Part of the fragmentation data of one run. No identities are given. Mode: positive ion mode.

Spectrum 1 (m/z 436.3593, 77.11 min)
100.054 62
279.126 2
322.907 3
324.952 5
337.352 3
376.227 3
378.198 4
389.863 3
391.258 100
392.294 2
401.240 3
417.439 5
418.313 21
419.329 8

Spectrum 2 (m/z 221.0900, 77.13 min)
90.952 2
102.952 5
104.968 13
116.968 9
118.983 100
132.999 6
136.994 3
160.926 1
161.030 49
177.047 1
179.040 20
221.086 71

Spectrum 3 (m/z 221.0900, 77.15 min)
119.055 8
123.022 8
137.108 7
161.030 33
163.150 20
165.182 7
175.158 22
177.142 5
179.146 21
180.035 5
193.183 8
202.191 6
203.155 100
204.060 7

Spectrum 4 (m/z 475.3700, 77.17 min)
141.147 13
155.137 10
289.164 15
303.228 19
307.120 15
317.233 12
321.267 9
335.242 10
363.271 11
417.381 9
418.263 9
419.223 100
457.463 52
458.429 12

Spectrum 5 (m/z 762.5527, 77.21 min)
100.112 100
124.999 2
184.072 66
185.077 2
495.263 8
551.325 15
607.388 11
663.449 3

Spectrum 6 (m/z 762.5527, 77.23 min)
184.031 13
185.131 1
283.063 1
507.357 1
577.660 2
607.436 10
663.534 100
664.385 4
717.653 1
726.842 1
743.915 2
744.811 8
745.755 2

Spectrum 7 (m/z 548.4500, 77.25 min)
305.180 13
306.196 11
418.310 12
447.548 11
448.455 25
449.444 51
474.447 13
475.414 17
488.449 17
490.496 14
513.382 17
529.590 13
530.453 100
531.352 45

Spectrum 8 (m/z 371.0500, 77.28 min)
111.089 5
128.981 25
146.996 20
194.985 16
241.123 29
259.136 77
268.236 6
295.068 10
310.920 20
313.107 6
328.978 100
352.250 17
353.212 52
354.995 63

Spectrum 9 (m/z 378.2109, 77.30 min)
99.097 7
100.130 12
101.090 7
115.151 8
123.073 10
290.271 8
318.134 27
319.289 8
336.260 10
342.286 12
343.228 19
359.399 15
360.258 100
361.190 54

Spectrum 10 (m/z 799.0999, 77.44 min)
184.092 31
411.253 13
429.170 17
539.661 12
605.274 17
685.793 11
725.381 11
738.658 18
739.685 83
740.672 27
741.672 17
763.844 16
780.816 83
781.772 100

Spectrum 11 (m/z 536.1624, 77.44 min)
100.112 7
149.044 53
167.054 14
221.083 12
223.062 9
281.050 71
299.060 100
326.964 6
341.016 10
344.975 25
359.026 14
415.035 37
417.855 12
476.869 9

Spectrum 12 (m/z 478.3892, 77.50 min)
289.201 2
360.773 2
379.355 2
404.313 2
418.488 5
420.305 4
431.732 3
433.319 100
434.215 2
442.336 3
443.322 2
460.354 25
461.387 7
469.762 2

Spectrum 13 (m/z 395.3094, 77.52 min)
96.990 6
109.069 6
123.141 8
137.170 7
151.095 13
165.204 10
193.194 7
321.304 6
335.298 23
337.260 7
349.368 8
359.310 26
377.388 100
378.245 10

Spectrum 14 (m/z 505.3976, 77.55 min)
405.451 10
417.392 17
429.293 14
431.329 10
441.526 10
443.515 11
445.228 42
446.863 26
447.544 27
459.783 20
460.483 10
487.493 100
488.539 53
496.827 14

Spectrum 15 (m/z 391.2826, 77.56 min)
113.060 32
149.006 100
166.990 25
233.193 2
261.010 19
279.129 99
279.789 3
289.144 1
331.372 1
333.241 1
345.347 1
349.228 1
373.277 11
374.348 2

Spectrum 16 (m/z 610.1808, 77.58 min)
100.112 5
149.044 17
221.083 25
239.094 13
266.997 4
281.050 14
283.262 5
285.009 32
299.061 19
344.974 5
355.068 100
400.983 11
415.035 10
418.994 7

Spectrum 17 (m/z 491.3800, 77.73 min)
391.463 6
392.242 15
403.321 13
417.278 7
431.419 18
433.380 15
435.357 9
445.396 7
446.392 7
449.292 7
450.128 5
455.361 16
473.338 100
474.266 18

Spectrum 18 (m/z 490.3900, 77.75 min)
123.035 9
141.108 7
391.265 100
402.189 9
416.317 8
427.204 12
430.391 19
432.338 22
445.290 47
454.491 13
455.406 17
471.563 9
472.406 96
473.322 65

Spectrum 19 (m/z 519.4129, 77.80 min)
389.362 7
419.287 7
420.388 8
443.389 9
445.421 8
459.426 23
461.306 21
473.531 6
474.422 8
477.440 8
483.430 11
501.465 100
502.336 16
503.212 11

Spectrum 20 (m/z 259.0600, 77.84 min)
157.068 14
161.179 9
175.128 21
198.240 9
199.167 48
201.159 24
203.141 23
213.251 26
217.147 37
223.206 19
227.197 11
231.294 13
241.097 100
242.197 60

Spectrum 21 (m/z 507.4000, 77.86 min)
253.100 3
419.332 3
433.322 3
445.351 3
447.405 18
448.550 12
449.393 8
450.085 9
460.828 3
462.373 100
463.182 6
471.494 11
489.413 82
490.389 9

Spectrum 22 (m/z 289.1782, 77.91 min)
106.131 51
107.085 23
225.088 7
228.161 13
229.057 70
230.099 20
231.182 10
243.154 9
244.111 7
245.259 9
246.136 7
253.182 10
271.190 100
272.156 23

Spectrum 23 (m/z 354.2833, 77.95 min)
100.111 1
103.085 100
175.085 72
335.243 2
336.406 7
337.231 29

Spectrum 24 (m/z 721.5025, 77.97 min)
96.908 4
100.112 7
101.040 5
117.000 5
184.072 100
185.076 15
200.888 4
228.893 4
266.107 6
289.293 6
408.132 5
447.971 5
661.474 4
668.949 5

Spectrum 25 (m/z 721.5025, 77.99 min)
184.042 36
533.547 18
547.397 13
591.533 19
636.551 18
647.684 15
660.915 33
661.580 72
663.528 38
665.482 18
673.684 14
702.818 31
703.623 100
704.606 33

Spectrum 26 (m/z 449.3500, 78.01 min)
99.118 17
100.059 12
141.099 75
142.087 46
143.146 17
289.076 31
290.135 97
291.158 100
308.176 24
309.193 28
391.368 10
431.380 69
432.264 12
433.177 12

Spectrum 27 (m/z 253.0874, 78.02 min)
123.102 4
151.108 4
169.079 10
175.106 3
179.160 3
192.991 16
195.000 19
197.153 3
207.191 6
210.143 3
210.955 100
217.186 11
225.232 2
235.122 62

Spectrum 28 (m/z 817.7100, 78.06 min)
184.017 100
184.977 23
186.060 6
607.632 4
632.662 7
677.727 5
743.758 4
757.773 13
758.773 4
759.668 8
781.817 6
799.035 12
799.777 55
800.808 11

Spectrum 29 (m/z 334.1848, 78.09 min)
97.064 87
97.876 29
99.044 59
115.075 46
123.081 37
137.059 34
137.096 34
158.931 31
164.102 30
187.217 31
202.037 27
274.178 59
316.193 100
316.225 98

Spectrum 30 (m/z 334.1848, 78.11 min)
97.086 33
99.071 21
101.050 36
109.137 25
111.060 19
113.007 26
115.076 38
149.052 21
169.050 26
171.110 47
288.920 20
299.153 22
316.169 100
317.151 98

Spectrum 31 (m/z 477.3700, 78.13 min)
123.080 5
151.173 5
255.160 5
347.205 5
363.320 5
403.270 13
417.330 15
419.321 16
420.413 4
421.323 9
431.395 6
441.489 9
459.441 100
460.369 18

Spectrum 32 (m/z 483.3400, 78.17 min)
259.019 11
329.279 23
343.276 19
351.278 11
353.332 10
364.867 16
409.274 11
423.279 32
425.141 36
441.115 10
447.448 17
465.436 100
466.471 41
475.047 12

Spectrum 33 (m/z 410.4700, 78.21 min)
100.125 14
217.044 34
311.144 7
350.339 34
351.211 10
352.228 11
364.390 8
365.278 10
368.413 7
369.215 8
374.296 10
375.352 6
392.314 100
393.266 51

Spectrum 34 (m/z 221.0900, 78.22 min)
90.952 1
102.952 2
104.968 5
116.968 4
118.983 47
132.999 3
136.994 1
160.926 1
161.030 35
179.040 12
203.142 1
221.087 100

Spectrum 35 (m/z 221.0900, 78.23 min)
109.122 5
137.138 6
151.112 8
161.055 39
163.135 18
164.124 6
165.211 10
175.183 12
176.109 5
177.143 6
179.194 22
193.176 17
203.139 100
204.000 10

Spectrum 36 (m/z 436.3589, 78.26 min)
100.078 56
322.969 4
324.152 4
324.934 5
337.168 5
376.324 6
377.337 2
378.255 4
380.218 3
391.255 100
401.337 5
417.452 2
418.363 23
419.264 11

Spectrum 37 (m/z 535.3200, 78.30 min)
255.081 4
403.239 5
417.671 10
461.270 14
475.140 33
475.871 9
477.112 30
489.395 5
490.489 9
491.344 5
499.234 18
516.545 14
517.470 100
518.495 17

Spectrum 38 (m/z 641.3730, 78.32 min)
195.080 48
283.252 26
284.298 18
405.366 11
409.372 18
425.238 14
481.319 11
565.557 13
578.627 12
581.512 27
583.483 21
622.734 60
623.705 100
624.706 41

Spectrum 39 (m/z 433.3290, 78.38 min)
85.091 29
99.077 16
127.046 55
141.054 59
148.933 17
275.096 92
289.082 100
293.126 31
307.220 23
318.992 7
320.880 51
322.881 35
415.371 21
416.353 7

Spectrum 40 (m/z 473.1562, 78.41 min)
100.112 5
103.075 17
104.078 3
116.968 18
134.979 3
195.035 100
237.082 34
255.117 3
267.119 5
305.096 3
313.168 3
341.151 3
361.155 11
417.216 15

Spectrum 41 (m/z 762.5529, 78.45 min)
100.112 100
124.999 2
184.072 87
185.076 3
186.076 1
495.263 8
551.325 16
607.388 12
663.447 3

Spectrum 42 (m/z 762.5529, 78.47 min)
184.020 16
184.921 2
505.075 1
507.238 1
577.573 2
607.451 10
663.497 100
664.330 2
699.684 1
702.567 1
726.652 2
744.068 4
744.721 6
745.688 3

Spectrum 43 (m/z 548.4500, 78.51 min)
305.156 24
416.189 17
418.296 20
448.345 17
449.362 60
475.330 32
488.255 28
489.531 18
490.405 26
503.465 15
513.367 13
529.612 14
530.443 100
531.368 67

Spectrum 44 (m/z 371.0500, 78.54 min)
128.988 26
147.053 22
195.092 16
241.078 27
259.158 78
268.271 10
269.007 7
294.987 11
310.251 5
311.060 15
328.995 100
352.417 11
353.207 42
355.074 64

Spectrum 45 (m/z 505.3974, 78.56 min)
221.233 5
282.115 7
323.386 5
341.105 5
345.376 6
367.298 5
389.350 7
406.328 6
445.390 13
447.276 17
448.401 5
459.465 5
487.395 100
488.470 23

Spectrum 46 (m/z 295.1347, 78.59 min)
123.053 8
137.102 6
149.153 7
177.138 6
179.090 4
181.103 4
235.140 18
237.085 100
249.231 7
253.132 7
259.148 11
263.270 4
276.253 5
277.239 84

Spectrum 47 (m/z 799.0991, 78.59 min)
100.112 17
110.973 7
146.982 7
184.072 100
314.919 15
428.064 10
429.063 54
501.736 7
510.381 6
551.356 6
569.332 6
708.901 6
739.558 9
760.105 8

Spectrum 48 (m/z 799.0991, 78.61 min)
184.091 20
427.265 13
429.224 19
657.775 20
675.604 11
710.982 13
725.629 11
739.539 72
740.757 45
741.607 18
755.608 15
764.202 10
780.815 70
781.721 100

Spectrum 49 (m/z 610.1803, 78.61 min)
100.112 8
149.044 46
167.055 10
221.083 56
239.094 26
266.997 13
281.050 28
283.262 23
285.008 100
299.061 41
344.974 17
355.068 70
400.983 25
418.994 16

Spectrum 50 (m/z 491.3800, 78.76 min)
391.369 5
392.342 13
403.400 12
417.355 7
431.231 22
432.288 4
433.326 12
435.308 6
446.500 7
449.811 9
455.234 12
473.451 100
474.453 12
483.020 8

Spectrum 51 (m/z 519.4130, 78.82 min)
255.143 6
281.067 7
371.311 6
420.379 11
431.390 8
445.121 11
459.470 18
461.472 13
474.341 8
483.458 9
500.470 16
501.449 100
502.466 16
503.285 8

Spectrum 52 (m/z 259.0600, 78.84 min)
109.114 14
149.094 12
157.019 15
163.189 16
189.165 17
199.163 31
201.123 20
202.171 10
204.182 9
217.207 44
227.239 11
231.147 24
241.113 100
242.230 53

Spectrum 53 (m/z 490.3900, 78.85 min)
100.074 6
390.656 13
391.310 82
402.186 6
416.316 6
427.332 6
430.299 23
432.367 15
445.423 50
450.111 8
454.435 12
455.231 19
472.300 100
473.326 58

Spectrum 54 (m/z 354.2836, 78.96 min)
103.081 100
119.045 1
175.059 72
294.276 1
335.233 1
336.396 7
337.256 31

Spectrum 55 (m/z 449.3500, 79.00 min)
99.096 28
100.069 13
141.043 79
142.051 54
143.045 15
289.222 28
290.127 92
291.101 100
307.223 10
308.111 24
309.172 32
389.290 16
430.298 10
431.330 69

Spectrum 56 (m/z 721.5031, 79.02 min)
184.060 33
551.633 10
589.374 9
597.478 12
633.616 12
647.464 18
661.615 47
663.609 22
664.649 10
665.512 9
676.647 10
702.924 20
703.640 100
704.615 9

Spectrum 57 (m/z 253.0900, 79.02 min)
100.112 6
108.926 44
109.101 3
116.968 5
123.080 3
126.937 11
132.962 16
150.973 5
168.983 100
195.035 6
195.100 3
211.030 23
217.158 3
235.166 5

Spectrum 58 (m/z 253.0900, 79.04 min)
137.156 3
151.061 4
168.901 9
177.142 4
193.075 17
194.997 16
197.152 4
207.147 10
209.826 5
210.959 100
217.112 17
225.253 4
235.121 61
236.079 5

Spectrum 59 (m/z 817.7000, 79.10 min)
183.981 100
184.995 17
186.050 5
632.662 5
676.699 4
677.581 4
743.686 4
757.170 5
757.878 8
758.973 5
759.787 6
798.868 4
799.770 53
800.816 8

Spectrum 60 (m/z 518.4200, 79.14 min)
255.151 15
388.341 16
419.443 70
455.324 18
458.389 20
459.334 16
460.405 26
473.407 62
475.439 15
482.384 13
483.392 20
499.789 30
500.475 100
501.396 72

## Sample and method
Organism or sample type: Mus musculus
Instrument: LTQ Orbitrap Velos
This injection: material: lung; time: 1 days; method: lipidomics LC-MS/MS positive mode, LTQ Orbitrap Velos
Dataset: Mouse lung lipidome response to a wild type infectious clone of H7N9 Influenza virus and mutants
